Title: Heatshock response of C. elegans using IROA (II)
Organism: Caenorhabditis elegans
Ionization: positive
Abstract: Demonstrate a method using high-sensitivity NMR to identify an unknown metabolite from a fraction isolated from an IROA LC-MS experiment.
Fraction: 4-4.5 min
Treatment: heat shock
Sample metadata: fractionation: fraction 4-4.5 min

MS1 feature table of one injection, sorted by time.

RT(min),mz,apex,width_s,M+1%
5.39,481.2621,1.1e6,3,23
5.41,340.2595,6.4e5,3,22
5.41,155.0703,4.9e5,3,-
5.41,370.2436,1.9e6,3,35
5.41,109.1013,7.9e5,10,-
5.44,104.1070,9.3e5,398,-
5.45,81.5205,2.3e6,3,-
5.45,190.9794,1.2e6,236,-
5.46,220.9346,2.0e6,135,-
5.46,146.1652,1.2e6,172,-
5.46,171.0057,7.8e5,274,-
5.47,199.0941,4.5e6,5,10
5.47,111.1169,7.0e5,3,-
5.47,81.5205,2.4e6,14,-
5.47,222.1700,2.4e6,5,13
5.47,117.0911,1.1e6,6,9
5.47,490.2861,7.8e5,3,21
5.50,296.9708,8.5e5,137,-
5.50,288.9219,7.4e5,135,-
5.50,209.9460,6.7e5,130,-
5.51,240.1805,2.8e6,3,10
5.51,136.0758,9.2e5,5,-
5.51,203.1391,2.7e6,3,9
5.51,392.2567,1.6e6,4,35
5.51,180.9898,5.7e5,154,-
5.52,166.1591,2.9e6,4,13
5.53,229.1410,2.6e6,26,10
5.53,525.2885,7.6e5,3,28
5.55,334.2223,6.9e5,3,15
5.56,179.0638,8.0e5,67,11
5.58,169.1223,5.8e5,4,-
5.58,123.1168,8.9e5,3,-
5.60,210.1100,1.8e6,3,9
5.61,188.1282,5.3e6,3,9
5.61,233.1860,2.3e6,3,11
5.61,304.2118,7.5e5,3,18
5.61,453.3436,1.7e6,3,28
5.62,414.2699,1.6e6,4,42
5.62,534.3124,5.1e5,3,-
5.66,564.3594,4.7e6,3,28
5.68,139.1118,5.9e5,21,-
5.70,436.2831,1.3e6,3,45
5.71,217.1071,9.9e5,5,11
5.71,234.1336,5.2e5,6,-
5.71,156.1384,7.2e5,316,-
5.73,204.1232,8.0e5,3,-
5.73,187.0965,6.2e5,3,-
5.74,264.1958,2.6e6,3,17
5.75,212.1182,1.7e6,4,15
5.77,458.2961,9.6e5,3,49
5.78,608.3856,2.4e6,3,33
5.78,178.1591,1.0e6,4,12
5.79,102.1278,2.2e6,349,-
5.80,216.1595,6.6e5,7,-
5.81,475.3256,3.8e6,3,26
5.81,498.4015,1.8e6,3,28
5.81,470.3703,1.7e6,3,23
5.81,88.1121,9.1e5,337,-
5.82,227.1754,2.3e6,3,25
5.82,224.0117,5.1e5,193,-
5.82,196.1696,8.3e5,4,15
5.83,185.0234,6.1e5,135,-
5.84,480.3094,7.9e5,3,47
5.85,252.1570,5.7e5,3,-
5.86,116.1434,8.3e5,378,-
5.88,652.4119,1.1e6,3,27
5.88,335.2226,7.6e5,3,36
5.89,566.4280,5.2e5,3,29
5.92,502.3226,6.9e5,3,47
5.93,180.1747,8.5e5,4,16
5.93,194.1148,6.8e5,6,-
5.93,186.1181,4.9e5,6,-
5.94,107.0703,2.9e6,6,4
5.94,101.0962,1.0e6,143,-
5.94,130.0863,8.1e5,8,-
5.94,180.1594,5.2e6,7,10
5.94,208.1907,1.9e6,6,-
5.94,89.0597,1.1e6,7,-
5.95,185.1148,5.8e6,6,-
5.95,172.1332,1.5e6,8,9
5.95,200.0954,6.5e5,7,-
5.96,193.0720,6.1e5,7,-
5.98,357.2357,1.6e6,3,34
6.01,140.0614,9.4e5,1,-
6.01,183.1857,7.3e5,4,-
6.02,122.0511,1.8e6,1,-
6.02,141.0647,5.6e5,2,-
6.04,140.0682,1.4e6,16,-
6.04,124.0579,1.4e6,3,-
6.04,213.1458,7.9e5,3,-
6.04,90.9767,2.8e6,227,-
6.04,81.5205,2.4e6,38,-
6.04,142.0684,1.3e6,3,-
6.04,123.0545,1.3e6,3,-
6.05,173.0822,8.7e5,37,-
6.05,226.9515,7.5e5,96,-
6.05,158.9642,6.1e5,133,-
6.05,192.9764,6.8e5,234,-
6.07,379.2489,1.1e6,3,39
6.08,200.1434,5.7e5,14,-
